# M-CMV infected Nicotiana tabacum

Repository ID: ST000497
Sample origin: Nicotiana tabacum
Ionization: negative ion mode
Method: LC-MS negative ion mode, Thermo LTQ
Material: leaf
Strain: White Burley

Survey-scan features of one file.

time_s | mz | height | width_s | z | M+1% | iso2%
307 | 504.7 | 6.8e2 | 6 | - | - | -
307 | 495.5 | 6.6e2 | 5 | - | - | -
307 | 203.1 | 5.8e2 | 7 | - | - | -
308 | 131.1 | 2.7e3 | 39 | - | - | -
308 | 206.3 | 2.4e3 | 2 | - | - | -
308 | 111.2 | 2.4e3 | 3 | - | - | -
308 | 377.3 | 1.2e3 | 9 | - | - | -
308 | 462.8 | 1.1e3 | 3 | - | - | -
308 | 362.4 | 9.3e2 | 10 | - | - | -
308 | 393.3 | 9.0e2 | 8 | - | - | -
308 | 568.4 | 8.6e2 | 12 | - | - | -
308 | 603.4 | 8.2e2 | 4 | - | - | -
308 | 427.5 | 7.4e2 | 9 | - | - | -
308 | 764.7 | 6.0e2 | 4 | - | - | -
308 | 275.2 | 5.8e2 | 4 | - | - | -
308 | 313.4 | 4.9e3 | 7 | 1 | 34 | -
308 | 655.3 | 2.2e3 | 2 | - | - | -
308 | 497.3 | 1.1e3 | 3 | - | - | -
308 | 463.4 | 1.0e3 | 8 | - | - | -
308 | 620.5 | 9.7e2 | 4 | - | - | -
308 | 716.5 | 8.2e2 | 7 | - | - | -
309 | 621.1 | 3.6e3 | 2 | 1 | 35 | -
309 | 887.1 | 1.3e3 | 5 | - | - | -
309 | 289.3 | 1.2e3 | 7 | - | - | -
309 | 721.3 | 1.2e3 | 4 | - | - | -
309 | 713.5 | 9.9e2 | 5 | - | - | -
309 | 439.4 | 9.5e2 | 4 | - | - | -
309 | 389.3 | 7.5e2 | 15 | - | - | -
309 | 844.5 | 7.2e2 | 7 | - | - | -
309 | 511.4 | 6.1e2 | 5 | - | - | -
309 | 249.2 | 4.3e3 | 2 | - | - | -
309 | 288.3 | 3.0e3 | 2 | - | - | -
309 | 613.4 | 2.8e3 | 2 | - | - | -
309 | 342.3 | 1.6e3 | 3 | - | - | -
309 | 451.3 | 1.2e3 | 8 | - | - | -
309 | 630.6 | 1.1e3 | 7 | - | - | -
309 | 326.7 | 1.0e3 | 3 | - | - | -
309 | 300.3 | 9.9e2 | 6 | - | - | -
309 | 648.8 | 8.1e2 | 5 | - | - | -
309 | 735.3 | 7.7e2 | 4 | - | - | -
309 | 378.4 | 7.5e2 | 6 | - | - | -
309 | 694.9 | 7.4e2 | 3 | - | - | -
309 | 457.3 | 7.4e2 | 8 | - | - | -
309 | 453.3 | 6.9e2 | 7 | - | - | -
309 | 639.5 | 6.8e2 | 13 | - | - | -
310 | 319.5 | 2.1e3 | 5 | - | - | -
310 | 628.5 | 1.8e3 | 6 | - | - | -
310 | 627.4 | 1.5e3 | 6 | - | - | -
310 | 416.4 | 9.2e2 | 10 | - | - | -
310 | 611.4 | 8.1e2 | 4 | - | - | -
310 | 432.4 | 6.6e2 | 3 | - | - | -
310 | 585.3 | 6.2e2 | 4 | - | - | -
310 | 530.5 | 2.1e3 | 3 | - | - | -
310 | 160.3 | 1.8e3 | 16 | - | - | -
310 | 686.3 | 8.2e2 | 3 | - | - | -
310 | 565.3 | 7.2e2 | 9 | - | - | -
310 | 763.5 | 7.0e2 | 6 | - | - | -
310 | 719.3 | 7.0e2 | 5 | - | - | -
310 | 733.3 | 5.7e2 | 6 | - | - | -
311 | 365.2 | 3.8e3 | 3 | 1 | 31 | -
311 | 485.4 | 3.6e3 | 3 | 1 | 34 | -
311 | 697.3 | 2.5e3 | 4 | - | - | -
311 | 631.5 | 1.4e3 | 6 | - | - | -
311 | 612.6 | 1.3e3 | 4 | - | - | -
311 | 498.5 | 6.0e2 | 6 | - | - | -
311 | 871.4 | 2.6e3 | 7 | - | - | -
311 | 751.3 | 2.5e3 | 4 | - | - | -
311 | 363.3 | 1.4e3 | 7 | - | - | -
311 | 268.5 | 1.4e3 | 3 | - | - | -
311 | 523.6 | 1.3e3 | 3 | - | - | -
311 | 324.6 | 1.3e3 | 3 | - | - | -
311 | 85.1 | 1.1e3 | 79 | - | - | -
312 | 264.4 | 4.5e3 | 2 | - | - | -
312 | 262.6 | 2.3e3 | 3 | - | - | -
312 | 382.6 | 1.5e3 | 9 | - | - | -
312 | 509.3 | 9.6e2 | 5 | - | - | -
312 | 846.5 | 9.4e2 | 5 | - | - | -
312 | 440.6 | 9.2e2 | 13 | - | - | -
312 | 406.8 | 8.7e2 | 4 | - | - | -
312 | 364.3 | 8.6e2 | 4 | - | - | -
312 | 660.9 | 7.6e2 | 9 | - | - | -
312 | 290.2 | 2.3e3 | 2 | - | - | -
312 | 937.3 | 2.1e3 | 4 | - | - | -
312 | 921.4 | 2.1e3 | 3 | - | - | -
312 | 671.1 | 1.8e3 | 3 | - | - | -
312 | 286.8 | 1.1e3 | 5 | - | - | -
312 | 379.2 | 1.0e3 | 7 | - | - | -
312 | 728.7 | 9.0e2 | 3 | - | - | -
312 | 390.8 | 7.0e2 | 3 | - | - | -
312 | 677.5 | 6.8e2 | 8 | - | - | -
312 | 553.3 | 6.2e2 | 11 | - | - | -
313 | 455.6 | 4.5e3 | 2 | - | - | -
313 | 414.0 | 3.2e3 | 1 | - | - | -
313 | 343.4 | 3.1e3 | 3 | - | - | -
313 | 471.5 | 3.1e3 | 2 | 1 | 50 | -
313 | 691.4 | 2.8e3 | 2 | - | - | -
313 | 489.4 | 2.3e3 | 3 | - | - | -
313 | 579.2 | 2.2e3 | 3 | - | - | -
313 | 181.1 | 2.2e3 | 34 | - | - | -
313 | 397.3 | 2.1e3 | 5 | - | - | -
313 | 460.4 | 1.6e3 | 3 | - | - | -
313 | 874.4 | 1.5e3 | 6 | - | - | -
313 | 348.6 | 1.3e3 | 4 | - | - | -
313 | 487.5 | 1.2e3 | 7 | - | - | -
313 | 695.6 | 1.2e3 | 3 | - | - | -
313 | 454.7 | 1.1e3 | 4 | - | - | -
313 | 793.6 | 1.0e3 | 10 | - | - | -
313 | 778.5 | 9.7e2 | 4 | - | - | -
313 | 453.6 | 9.6e2 | 5 | - | - | -
313 | 443.5 | 9.3e2 | 4 | - | - | -
313 | 96.1 | 9.1e2 | 2 | - | - | -
313 | 708.7 | 8.4e2 | 4 | - | - | -
313 | 917.5 | 8.2e2 | 4 | - | - | -
313 | 488.4 | 7.9e2 | 5 | - | - | -
313 | 707.4 | 7.5e2 | 5 | - | - | -
313 | 448.4 | 6.7e2 | 3 | - | - | -
313 | 818.6 | 6.3e2 | 5 | - | - | -
313 | 388.3 | 6.0e2 | 2 | - | - | -
313 | 395.3 | 3.9e3 | 2 | - | - | -
313 | 193.3 | 3.9e3 | 2 | - | - | -
313 | 632.5 | 2.2e3 | 2 | - | - | -
313 | 469.5 | 1.9e3 | 3 | - | - | -
313 | 756.8 | 1.4e3 | 2 | - | - | -
313 | 470.5 | 1.3e3 | 6 | - | - | -
313 | 549.2 | 1.1e3 | 12 | - | - | -
313 | 654.8 | 8.4e2 | 5 | - | - | -
313 | 767.5 | 7.2e2 | 4 | - | - | -
313 | 582.9 | 7.0e2 | 3 | - | - | -
313 | 955.3 | 6.8e2 | 7 | - | - | -
313 | 497.5 | 6.5e2 | 6 | - | - | -
314 | 649.3 | 2.9e3 | 2 | - | - | -
314 | 846.9 | 1.6e3 | 5 | 1 | 78 | -
314 | 739.4 | 1.0e3 | 14 | - | - | -
314 | 416.3 | 9.7e2 | 10 | - | - | -
314 | 464.6 | 9.1e2 | 4 | - | - | -
314 | 681.4 | 8.5e2 | 20 | - | - | -
314 | 817.1 | 6.1e2 | 4 | - | - | -
314 | 328.5 | 1.7e3 | 5 | - | - | -
314 | 378.8 | 1.3e3 | 3 | - | - | -
314 | 684.7 | 1.2e3 | 6 | - | - | -
314 | 391.6 | 1.1e3 | 5 | - | - | -
314 | 220.5 | 8.7e2 | 6 | - | - | -
314 | 957.2 | 6.3e2 | 5 | - | - | -
315 | 551.1 | 3.3e3 | 2 | 1 | 41 | -
315 | 657.4 | 2.4e3 | 2 | - | - | -
315 | 537.2 | 2.3e3 | 3 | - | - | -
315 | 698.6 | 2.2e3 | 3 | - | - | -
315 | 721.3 | 1.8e3 | 3 | - | - | -
315 | 643.2 | 1.6e3 | 4 | - | - | -
315 | 513.2 | 1.2e3 | 9 | - | - | -
315 | 844.4 | 9.5e2 | 6 | - | - | -
315 | 924.4 | 8.9e2 | 4 | - | - | -
315 | 706.4 | 5.7e2 | 3 | - | - | -
315 | 834.5 | 1.5e3 | 4 | - | - | -
315 | 465.4 | 1.1e3 | 9 | - | - | -
315 | 954.4 | 1.0e3 | 2 | - | - | -
315 | 927.6 | 6.7e2 | 5 | - | - | -
315 | 390.3 | 6.4e2 | 4 | - | - | -
316 | 846.5 | 1.4e3 | 2 | - | - | -
316 | 529.3 | 1.1e3 | 9 | - | - | -
316 | 780.5 | 7.4e2 | 14 | - | - | -
316 | 323.3 | 3.7e3 | 10 | - | - | -
316 | 912.8 | 2.9e3 | 1 | - | - | -
316 | 383.4 | 2.2e3 | 6 | - | - | -
316 | 624.7 | 1.6e3 | 1 | - | - | -
316 | 414.5 | 1.6e3 | 4 | - | - | -
316 | 324.4 | 1.5e3 | 8 | - | - | -
316 | 652.5 | 1.4e3 | 3 | - | - | -
316 | 611.5 | 1.2e3 | 7 | - | - | -
316 | 687.5 | 9.9e2 | 19 | - | - | -
316 | 723.4 | 9.0e2 | 7 | - | - | -
316 | 881.2 | 8.7e2 | 3 | - | - | -
316 | 439.3 | 5.7e2 | 6 | - | - | -
317 | 338.5 | 3.7e3 | 2 | - | - | -
317 | 373.2 | 3.6e3 | 6 | - | - | -
317 | 887.3 | 2.7e3 | 6 | - | - | -
317 | 111.2 | 2.4e3 | 4 | - | - | -
317 | 384.6 | 2.2e3 | 2 | - | - | -
317 | 709.5 | 1.4e3 | 9 | - | - | -
317 | 724.7 | 1.2e3 | 9 | - | - | -
317 | 340.4 | 8.4e2 | 5 | - | - | -
317 | 275.3 | 7.3e2 | 3 | - | - | -
317 | 421.5 | 7.0e2 | 4 | - | - | -
317 | 243.3 | 3.6e3 | 5 | - | - | -
317 | 647.6 | 1.6e3 | 4 | - | - | -
317 | 930.5 | 1.2e3 | 8 | - | - | -
317 | 366.4 | 1.1e3 | 6 | - | - | -
317 | 609.4 | 1.0e3 | 13 | - | - | -
317 | 274.3 | 1.0e3 | 3 | - | - | -
318 | 885.3 | 3.6e3 | 6 | - | - | -
318 | 471.6 | 3.0e3 | 2 | - | - | -
318 | 233.3 | 2.9e3 | 2 | - | - | -
318 | 960.7 | 2.7e3 | 3 | - | - | -
318 | 725.6 | 2.7e3 | 4 | 1 | 49 | -
318 | 365.4 | 2.4e3 | 3 | - | - | -
318 | 750.8 | 2.4e3 | 2 | - | - | -
318 | 668.7 | 2.1e3 | 8 | - | - | -
318 | 628.9 | 1.9e3 | 3 | - | - | -
318 | 362.6 | 1.5e3 | 3 | - | - | -
318 | 962.7 | 1.2e3 | 6 | - | - | -
